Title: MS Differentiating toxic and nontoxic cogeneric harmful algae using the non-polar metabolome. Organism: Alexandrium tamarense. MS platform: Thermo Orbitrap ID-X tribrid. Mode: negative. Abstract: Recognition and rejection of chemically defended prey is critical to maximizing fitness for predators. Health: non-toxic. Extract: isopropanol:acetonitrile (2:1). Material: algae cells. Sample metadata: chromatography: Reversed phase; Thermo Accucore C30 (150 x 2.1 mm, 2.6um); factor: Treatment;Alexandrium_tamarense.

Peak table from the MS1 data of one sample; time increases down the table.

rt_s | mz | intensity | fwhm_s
95 | 353.233 | 1.3e5 | 9
95 | 173.435 | 1.2e5 | 8
95 | 1217.860 | 9.1e4 | 5
95 | 620.313 | 7.7e4 | 6
95 | 574.320 | 2.7e5 | 7
95 | 1025.479 | 2.5e5 | 9
95 | 951.690 | 2.0e5 | 4
95 | 496.306 | 1.8e5 | 8
95 | 1019.678 | 7.6e4 | 4
96 | 463.217 | 2.8e5 | 7
96 | 881.418 | 2.0e5 | 8
96 | 341.212 | 1.8e5 | 8
96 | 667.333 | 1.2e5 | 9
96 | 369.207 | 1.0e5 | 7
96 | 353.200 | 3.4e5 | 8
96 | 1067.701 | 1.1e5 | 7
96 | 355.285 | 1.1e5 | 14
96 | 273.017 | 8.4e4 | 15
97 | 473.005 | 9.5e4 | 29
97 | 295.228 | 8.2e4 | 10
97 | 355.227 | 7.6e4 | 13
98 | 477.271 | 1.4e5 | 8
98 | 601.029 | 9.3e4 | 31
99 | 241.011 | 1.0e5 | 21
99 | 466.295 | 1.4e5 | 8
99 | 709.288 | 7.9e4 | 7
99 | 655.333 | 7.5e4 | 7
100 | 861.410 | 1.9e5 | 11
100 | 249.150 | 1.2e5 | 6
100 | 446.245 | 1.1e5 | 9
100 | 590.354 | 1.0e5 | 11
100 | 583.038 | 8.4e4 | 52
100 | 580.271 | 7.8e4 | 9
100 | 736.323 | 9.8e4 | 9
100 | 358.994 | 9.5e4 | 32
101 | 895.434 | 2.3e5 | 8
101 | 618.960 | 1.9e5 | 5
101 | 566.354 | 1.1e5 | 4
101 | 368.999 | 8.8e4 | 27
101 | 873.428 | 8.0e4 | 20
101 | 447.027 | 7.5e4 | 27
101 | 397.227 | 1.7e5 | 8
101 | 435.312 | 1.5e5 | 6
101 | 695.365 | 9.0e4 | 9
101 | 327.191 | 7.9e4 | 5
102 | 397.238 | 2.5e5 | 6
102 | 771.381 | 2.4e5 | 7
102 | 505.297 | 2.2e5 | 6
102 | 742.340 | 9.5e4 | 8
102 | 180.989 | 7.9e4 | 12
103 | 411.254 | 1.4e5 | 7
103 | 413.270 | 8.9e4 | 6
103 | 1144.679 | 1.7e5 | 5
103 | 1235.719 | 1.0e5 | 6
103 | 381.264 | 7.9e4 | 11
104 | 596.336 | 4.1e5 | 8
104 | 441.253 | 1.2e5 | 6
104 | 276.992 | 9.0e4 | 31
104 | 690.386 | 8.1e4 | 10
104 | 651.300 | 4.6e5 | 7
104 | 886.551 | 4.3e5 | 5
104 | 720.344 | 1.3e5 | 8
104 | 573.283 | 1.2e5 | 7
104 | 400.257 | 1.1e5 | 6
104 | 194.989 | 8.2e4 | 17
104 | 774.452 | 7.8e4 | 7
105 | 357.207 | 1.7e5 | 7
105 | 328.183 | 8.9e4 | 4
105 | 415.021 | 8.2e4 | 14
105 | 300.992 | 7.9e4 | 52
105 | 608.243 | 1.7e5 | 4
105 | 697.290 | 1.1e5 | 7
105 | 717.349 | 7.9e4 | 7
106 | 399.254 | 3.7e5 | 6
106 | 327.180 | 3.3e5 | 9
106 | 297.244 | 3.2e5 | 6
106 | 250.145 | 2.0e5 | 4
106 | 1053.510 | 9.0e4 | 9
106 | 433.012 | 8.5e4 | 6
107 | 837.431 | 1.5e5 | 4
107 | 392.247 | 1.5e5 | 7
107 | 505.011 | 1.0e5 | 23
108 | 623.274 | 2.0e5 | 6
108 | 1023.518 | 2.0e5 | 14
108 | 369.301 | 9.2e4 | 7
108 | 653.301 | 8.8e4 | 11
108 | 451.039 | 8.4e4 | 22
108 | 268.986 | 7.7e4 | 49
108 | 520.350 | 3.2e5 | 5
108 | 805.326 | 3.2e5 | 6
108 | 719.365 | 2.3e5 | 7
108 | 515.266 | 1.3e5 | 6
108 | 393.172 | 1.1e5 | 8
108 | 569.022 | 8.6e4 | 12
108 | 463.292 | 7.7e4 | 6
109 | 1021.502 | 2.9e5 | 21
109 | 577.284 | 2.9e5 | 6
109 | 367.285 | 9.3e4 | 8
109 | 993.507 | 8.7e4 | 21
109 | 200.859 | 7.8e4 | 7
109 | 697.048 | 7.7e4 | 22
109 | 369.207 | 3.4e5 | 6
109 | 481.258 | 3.0e5 | 7
109 | 656.401 | 2.8e5 | 6
109 | 857.433 | 2.7e5 | 20
109 | 692.352 | 2.1e5 | 12
109 | 629.257 | 1.8e5 | 6
109 | 499.269 | 1.5e5 | 6
109 | 1039.512 | 1.5e5 | 11
109 | 731.365 | 1.5e5 | 7
109 | 523.350 | 9.6e4 | 4
109 | 435.007 | 8.2e4 | 43
110 | 383.259 | 3.1e5 | 6
110 | 635.307 | 1.3e5 | 5
110 | 655.168 | 1.1e5 | 6
110 | 741.260 | 9.6e4 | 3
110 | 571.288 | 8.4e4 | 5
110 | 608.380 | 1.7e5 | 4
110 | 675.248 | 1.6e5 | 4
110 | 829.438 | 1.1e5 | 13
111 | 551.243 | 8.1e4 | 5
111 | 671.200 | 7.7e4 | 5
111 | 859.449 | 4.6e5 | 24
111 | 756.433 | 1.8e5 | 5
111 | 861.434 | 1.5e5 | 6
111 | 858.436 | 1.4e5 | 15
111 | 909.449 | 1.4e5 | 8
111 | 1279.355 | 1.1e5 | 4
111 | 639.173 | 1.0e5 | 4
112 | 725.379 | 2.6e5 | 4
112 | 1049.533 | 1.2e5 | 13
112 | 659.236 | 1.1e5 | 4
112 | 416.338 | 9.1e4 | 5
113 | 733.380 | 2.8e5 | 7
113 | 159.975 | 2.2e5 | 12
113 | 602.352 | 1.6e5 | 6
113 | 419.302 | 1.6e5 | 6
113 | 921.449 | 1.4e5 | 6
113 | 441.265 | 1.4e5 | 4
113 | 156.981 | 9.8e4 | 14
113 | 362.237 | 7.9e4 | 4
113 | 723.305 | 1.8e5 | 4
113 | 418.263 | 1.4e5 | 4
113 | 831.454 | 1.3e5 | 12
113 | 519.274 | 1.3e5 | 6
113 | 973.426 | 1.1e5 | 8
113 | 707.161 | 9.8e4 | 6
113 | 645.220 | 8.3e4 | 3
114 | 536.372 | 3.8e5 | 6
114 | 826.460 | 2.9e5 | 3
114 | 1263.360 | 2.7e5 | 4
114 | 824.447 | 2.1e5 | 6
114 | 849.420 | 1.3e5 | 8
114 | 673.338 | 1.0e5 | 7
114 | 411.254 | 9.7e4 | 6
114 | 823.542 | 9.5e4 | 6
114 | 411.242 | 9.3e4 | 3
114 | 1050.537 | 8.0e4 | 10
114 | 385.202 | 7.9e4 | 6
114 | 879.421 | 7.5e4 | 12
114 | 671.474 | 1.2e5 | 6
114 | 889.442 | 1.1e5 | 5
114 | 385.238 | 7.6e4 | 4
114 | 836.499 | 7.6e4 | 7
115 | 863.426 | 3.0e5 | 6
115 | 935.465 | 2.5e5 | 7
115 | 629.225 | 2.3e5 | 4
115 | 835.415 | 2.0e5 | 4
115 | 599.299 | 1.9e5 | 3
115 | 299.099 | 1.7e5 | 12
115 | 869.548 | 1.4e5 | 6
115 | 695.367 | 1.0e5 | 4
115 | 711.487 | 9.1e4 | 4
115 | 903.530 | 8.3e4 | 4
115 | 439.286 | 8.1e4 | 9
115 | 767.493 | 2.2e5 | 4
115 | 862.414 | 1.0e5 | 10
115 | 753.495 | 8.7e4 | 6
115 | 699.357 | 8.7e4 | 3
115 | 985.551 | 8.6e4 | 3
115 | 483.009 | 8.3e4 | 43
115 | 851.436 | 8.0e4 | 7
116 | 1294.373 | 2.8e5 | 3
116 | 783.162 | 2.4e5 | 4
116 | 757.511 | 2.3e5 | 7
116 | 1247.365 | 2.0e5 | 5
116 | 1293.371 | 2.0e5 | 5
116 | 383.223 | 1.9e5 | 6
116 | 659.155 | 1.7e5 | 5
116 | 819.421 | 1.6e5 | 7
116 | 1153.650 | 1.4e5 | 4
116 | 637.323 | 1.1e5 | 4
116 | 319.231 | 9.6e4 | 4
116 | 1043.500 | 8.5e4 | 7
116 | 384.226 | 8.4e4 | 4
116 | 737.172 | 3.6e5 | 6
116 | 681.419 | 2.1e5 | 3
116 | 297.222 | 1.3e5 | 3
116 | 891.457 | 1.3e5 | 7
116 | 353.215 | 1.2e5 | 4
116 | 345.104 | 8.7e4 | 12
116 | 717.396 | 8.2e4 | 3
116 | 1051.549 | 8.0e4 | 13
116 | 767.426 | 8.0e4 | 6
117 | 969.556 | 2.1e5 | 3
117 | 897.372 | 2.1e5 | 3
117 | 373.111 | 1.4e5 | 3
117 | 264.161 | 1.0e5 | 9
117 | 417.211 | 9.6e4 | 8
117 | 441.138 | 8.2e4 | 3
118 | 1299.541 | 3.9e5 | 3
118 | 343.227 | 3.7e5 | 5
118 | 739.394 | 3.5e5 | 7
118 | 536.345 | 3.4e5 | 4
118 | 273.187 | 3.2e5 | 4
118 | 851.447 | 2.0e5 | 7
118 | 173.435 | 1.6e5 | 7
118 | 425.327 | 1.2e5 | 7
118 | 399.218 | 1.2e5 | 4
118 | 299.259 | 8.4e4 | 5
118 | 619.019 | 8.1e4 | 5
118 | 402.114 | 7.9e4 | 4
118 | 637.010 | 9.6e4 | 7
119 | 828.567 | 2.3e5 | 4
119 | 699.381 | 2.5e5 | 6
119 | 727.394 | 1.5e5 | 6
119 | 795.417 | 1.2e5 | 2
119 | 757.381 | 9.6e4 | 4
119 | 457.296 | 8.9e4 | 4
119 | 419.032 | 8.0e4 | 52
120 | 1310.804 | 1.4e5 | 3
120 | 1091.719 | 1.3e5 | 4
120 | 1513.099 | 2.2e5 | 3
120 | 476.302 | 1.3e5 | 4
120 | 213.015 | 9.8e4 | 6
120 | 1103.544 | 7.8e4 | 9
121 | 429.286 | 2.3e5 | 5
121 | 1654.090 | 1.6e5 | 4
121 | 1040.516 | 1.2e5 | 7
121 | 1305.710 | 2.2e5 | 4
121 | 990.532 | 1.8e5 | 4
121 | 771.396 | 1.7e5 | 4
121 | 756.454 | 1.2e5 | 7
121 | 1235.216 | 1.0e5 | 3
121 | 457.260 | 9.2e4 | 4
121 | 1795.078 | 8.8e4 | 3
121 | 507.370 | 8.5e4 | 4
122 | 629.348 | 3.8e5 | 6
122 | 381.231 | 3.6e5 | 4
122 | 397.332 | 2.2e5 | 5
122 | 1480.901 | 1.5e5 | 3
122 | 769.441 | 1.2e5 | 7
122 | 1550.394 | 1.0e5 | 2
122 | 648.343 | 9.8e4 | 5
122 | 698.448 | 8.0e4 | 3
123 | 333.220 | 3.5e5 | 4
123 | 692.459 | 2.1e5 | 4
123 | 887.481 | 1.4e5 | 14
123 | 700.428 | 1.3e5 | 4
123 | 1004.544 | 1.1e5 | 12
123 | 450.359 | 1.0e5 | 4
123 | 1937.067 | 8.3e4 | 3
123 | 618.385 | 3.9e5 | 9
123 | 759.396 | 1.5e5 | 4
123 | 646.417 | 1.4e5 | 6
123 | 689.246 | 1.4e5 | 5
123 | 705.242 | 1.4e5 | 6
123 | 883.452 | 1.3e5 | 4
123 | 413.270 | 1.3e5 | 7
123 | 580.339 | 1.2e5 | 4
123 | 879.431 | 8.7e4 | 7
124 | 863.483 | 1.5e5 | 6
124 | 743.341 | 1.3e5 | 6
124 | 339.290 | 1.0e5 | 3
124 | 425.258 | 3.7e5 | 4
124 | 734.186 | 2.1e5 | 4
124 | 949.481 | 9.9e4 | 6
124 | 469.030 | 9.4e4 | 27
124 | 1128.541 | 9.4e4 | 3
125 | 773.412 | 3.3e5 | 4
125 | 395.259 | 2.5e5 | 4
125 | 877.499 | 1.2e5 | 7
125 | 355.228 | 8.7e4 | 3
125 | 305.023 | 8.0e4 | 25
125 | 665.325 | 2.9e5 | 4
125 | 756.490 | 2.8e5 | 4
125 | 353.215 | 1.8e5 | 4
125 | 875.444 | 1.6e5 | 10
125 | 341.004 | 1.3e5 | 9
125 | 355.019 | 1.1e5 | 21
125 | 1315.536 | 1.1e5 | 3
125 | 701.459 | 9.6e4 | 4
125 | 849.420 | 9.4e4 | 5
125 | 194.989 | 9.2e4 | 6
125 | 159.979 | 9.1e4 | 3
125 | 787.337 | 8.4e4 | 3
125 | 547.022 | 7.9e4 | 8
126 | 1269.530 | 3.4e5 | 6
126 | 642.174 | 3.3e5 | 4
126 | 809.436 | 2.3e5 | 4
126 | 538.316 | 2.2e5 | 4
126 | 911.505 | 2.1e5 | 5
126 | 469.285 | 1.8e5 | 4
126 | 746.359 | 1.4e5 | 3
126 | 1083.491 | 1.4e5 | 2
126 | 513.311 | 1.4e5 | 3
126 | 611.320 | 1.3e5 | 3
126 | 562.359 | 1.1e5 | 7
126 | 537.018 | 1.0e5 | 11
126 | 1049.533 | 1.0e5 | 6
126 | 963.496 | 1.0e5 | 4
126 | 589.322 | 9.9e4 | 6
126 | 775.430 | 9.0e4 | 4
126 | 381.247 | 8.3e4 | 4
126 | 744.436 | 7.6e4 | 3
126 | 790.511 | 4.6e5 | 4
126 | 375.236 | 3.6e5 | 4
126 | 707.161 | 2.4e5 | 3
126 | 1279.355 | 2.4e5 | 3
126 | 670.417 | 2.3e5 | 4
126 | 401.235 | 1.9e5 | 4
126 | 610.473 | 1.8e5 | 3
126 | 439.286 | 1.4e5 | 3
126 | 458.162 | 1.4e5 | 3
126 | 785.436 | 1.2e5 | 3
126 | 156.981 | 1.2e5 | 6
126 | 515.339 | 1.1e5 | 4
126 | 807.457 | 1.1e5 | 4
126 | 723.397 | 9.9e4 | 2
126 | 702.196 | 9.5e4 | 3
126 | 683.032 | 8.1e4 | 12
126 | 833.425 | 8.0e4 | 4
126 | 889.496 | 7.8e4 | 7
126 | 660.396 | 7.8e4 | 6
127 | 489.278 | 2.5e5 | 4
127 | 987.515 | 1.7e5 | 4
127 | 401.164 | 1.4e5 | 4
127 | 1263.775 | 1.2e5 | 4
127 | 939.475 | 1.1e5 | 9
127 | 410.236 | 8.7e4 | 3
127 | 739.394 | 8.1e4 | 3
127 | 772.501 | 2.1e5 | 3
127 | 841.438 | 1.9e5 | 6
127 | 437.247 | 1.4e5 | 4
127 | 941.491 | 1.3e5 | 6
127 | 915.415 | 1.1e5 | 3
127 | 455.317 | 9.5e4 | 3
127 | 399.009 | 8.8e4 | 4
127 | 587.013 | 7.8e4 | 39
128 | 719.140 | 3.2e5 | 4
128 | 355.191 | 3.0e5 | 4
128 | 711.501 | 2.0e5 | 3
128 | 447.276 | 1.8e5 | 6
128 | 669.184 | 1.8e5 | 3
128 | 871.565 | 1.4e5 | 2
128 | 411.348 | 1.2e5 | 5
128 | 1532.025 | 1.1e5 | 3
128 | 963.567 | 9.4e4 | 8
128 | 523.305 | 8.9e4 | 4
128 | 791.426 | 8.5e4 | 3
128 | 424.294 | 8.2e4 | 8
129 | 662.346 | 3.6e5 | 5
129 | 511.269 | 2.4e5 | 4
129 | 987.496 | 2.4e5 | 4
129 | 401.270 | 2.1e5 | 4
129 | 713.389 | 1.7e5 | 3
129 | 678.443 | 1.2e5 | 5
129 | 906.559 | 1.2e5 | 17
129 | 885.466 | 1.1e5 | 9
129 | 475.268 | 1.1e5 | 4
129 | 519.027 | 1.0e5 | 15
129 | 341.212 | 9.9e4 | 4
129 | 719.257 | 9.4e4 | 5
129 | 696.433 | 9.3e4 | 4
129 | 922.554 | 8.4e4 | 10
129 | 569.022 | 8.2e4 | 2
129 | 903.440 | 3.0e5 | 4
129 | 967.545 | 1.8e5 | 9
129 | 409.332 | 1.1e5 | 5
129 | 865.462 | 8.0e4 | 6
130 | 1305.710 | 3.4e5 | 3
130 | 788.496 | 3.4e5 | 4
130 | 197.808 | 3.3e5 | 3
130 | 723.417 | 3.0e5 | 4
130 | 195.811 | 2.9e5 | 3
130 | 839.454 | 2.0e5 | 4
130 | 1264.759 | 1.5e5 | 4
130 | 686.448 | 1.4e5 | 5
130 | 562.111 | 1.3e5 | 3
130 | 799.512 | 1.1e5 | 4
130 | 787.428 | 1.1e5 | 9
130 | 590.346 | 8.9e4 | 3
130 | 283.001 | 7.6e4 | 49
130 | 395.247 | 2.7e5 | 4
130 | 172.830 | 2.5e5 | 3
130 | 199.805 | 1.4e5 | 4
130 | 174.829 | 1.4e5 | 4
130 | 962.564 | 1.4e5 | 9
130 | 862.533 | 1.3e5 | 12
130 | 172.832 | 1.2e5 | 3
